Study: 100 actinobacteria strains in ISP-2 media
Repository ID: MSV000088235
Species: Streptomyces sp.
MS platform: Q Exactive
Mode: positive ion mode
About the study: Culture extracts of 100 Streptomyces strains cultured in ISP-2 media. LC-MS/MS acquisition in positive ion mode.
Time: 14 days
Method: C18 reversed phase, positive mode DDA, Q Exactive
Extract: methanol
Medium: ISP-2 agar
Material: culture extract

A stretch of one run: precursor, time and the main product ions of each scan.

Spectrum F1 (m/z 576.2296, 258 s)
{165.0910 = 6 | 172.0605 = 8 | 235.0965 = 16 | 259.0964 = 12 | 270.1311 = 38 | 271.1347 = 4 | 276.1230 = 17 | 277.1071 = 100 | 278.1103 = 8 | 294.1335 = 8 | 307.1052 = 12 | 384.2106 = 10 | 576.2290 = 10}

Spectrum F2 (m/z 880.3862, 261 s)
{172.0604 = 7 | 235.0964 = 9 | 259.0965 = 7 | 276.1230 = 19 | 277.1070 = 100 | 278.1103 = 8 | 294.1335 = 21}

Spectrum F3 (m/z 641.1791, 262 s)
{304.1883 = 11 | 330.0421 = 8 | 348.0528 = 23 | 348.1782 = 100 | 349.1814 = 6 | 366.0635 = 12 | 371.0689 = 9 | 389.0794 = 7}

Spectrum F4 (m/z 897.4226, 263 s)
{172.0604 = 7 | 235.0963 = 5 | 259.0966 = 4 | 276.1230 = 20 | 277.1071 = 100 | 278.1104 = 8 | 294.1335 = 48}

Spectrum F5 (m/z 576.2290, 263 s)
{145.1011 = 6 | 210.0525 = 9 | 235.0963 = 4 | 270.1310 = 100 | 271.1344 = 10 | 276.1234 = 4 | 277.1069 = 27 | 307.1052 = 60 | 308.1086 = 4 | 384.2103 = 33 | 385.2135 = 4 | 576.2289 = 38}

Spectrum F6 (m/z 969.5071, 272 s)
{199.1438 = 12 | 268.1291 = 12 | 373.1541 = 18 | 444.2274 = 44 | 470.2068 = 14 | 472.2225 = 72 | 508.2592 = 12 | 513.2497 = 14 | 526.1971 = 15 | 543.2232 = 14 | 571.2908 = 53 | 595.2902 = 13 | 597.2699 = 41 | 612.3170 = 35 | 625.2648 = 19 | 640.3131 = 16 | 642.2914 = 18 | 682.3611 = 15 | 684.3749 = 22 | 696.3387 = 21 | 724.3333 = 27 | 725.4010 = 100 | 726.4056 = 18 | 741.3605 = 17 | 753.3962 = 56 | 754.3986 = 12 | 826.4490 = 14 | 854.4438 = 12}

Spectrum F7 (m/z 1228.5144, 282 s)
{128.0705 = 19 | 144.0655 = 10 | 185.0920 = 10 | 272.1240 = 21 | 301.1365 = 10 | 329.1483 = 29 | 341.1457 = 15 | 358.1720 = 98 | 367.1609 = 12 | 390.1981 = 39 | 412.1826 = 12 | 429.2092 = 82 | 456.2086 = 19 | 466.1929 = 10 | 483.2196 = 17 | 484.2036 = 100 | 500.2461 = 9 | 501.2302 = 72 | 518.2565 = 48 | 555.2407 = 53 | 572.2674 = 62 | 644.2885 = 9 | 661.3151 = 84 | 669.2723 = 27 | 686.2990 = 22 | 740.3096 = 12 | 757.3354 = 14 | 846.3834 = 23}

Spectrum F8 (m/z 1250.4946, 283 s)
{683.2955 = 12 | 868.3654 = 100 | 869.3684 = 12}

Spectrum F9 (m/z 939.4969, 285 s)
{101.0709 = 32 | 153.0658 = 23 | 185.1648 = 43 | 186.0873 = 41 | 210.0872 = 39 | 213.1597 = 62 | 242.1498 = 51 | 255.1086 = 27 | 259.1110 = 49 | 273.1192 = 29 | 296.1968 = 51 | 320.1353 = 25 | 321.1194 = 44 | 327.1662 = 43 | 338.1458 = 100 | 339.1298 = 30 | 341.1823 = 65 | 341.2179 = 67 | 356.1564 = 64 | 398.2397 = 60 | 409.2809 = 27 | 424.2190 = 31 | 440.2503 = 26 | 451.2302 = 29 | 452.2132 = 48 | 469.2405 = 34 | 550.2982 = 59 | 568.3091 = 37}

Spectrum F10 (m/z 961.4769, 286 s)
{106.9389 = 1 | 106.9418 = 2 | 108.0206 = 1 | 117.0817 = 1 | 164.9284 = 1 | 230.0933 = 1 | 267.1135 = 1 | 287.3512 = 1 | 330.7431 = 1 | 464.0698 = 1 | 492.9421 = 1 | 575.1017 = 1 | 582.9677 = 1 | 590.2899 = 1 | 627.1775 = 1 | 675.3812 = 1 | 682.5135 = 1 | 830.3852 = 6 | 831.3844 = 2 | 848.3945 = 18 | 848.4717 = 1 | 849.3968 = 3 | 933.1929 = 1 | 943.4665 = 3 | 944.4622 = 1 | 961.4785 = 100}

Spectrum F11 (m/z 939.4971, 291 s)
{101.0709 = 27 | 185.1648 = 43 | 186.0873 = 41 | 197.1284 = 22 | 210.0873 = 36 | 213.1597 = 63 | 242.1499 = 53 | 255.1087 = 26 | 259.1111 = 45 | 273.1193 = 27 | 296.1969 = 55 | 320.1353 = 29 | 321.1194 = 44 | 327.1662 = 41 | 338.1458 = 100 | 339.1298 = 29 | 341.1824 = 64 | 341.2180 = 64 | 356.1564 = 67 | 398.2399 = 57 | 409.2809 = 27 | 424.2192 = 36 | 440.2499 = 29 | 451.2295 = 30 | 452.2134 = 47 | 469.2409 = 36 | 550.2983 = 63 | 568.3091 = 46}

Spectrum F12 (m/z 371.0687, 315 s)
{330.0420 = 10 | 348.0529 = 100 | 349.0559 = 12 | 371.0689 = 52}
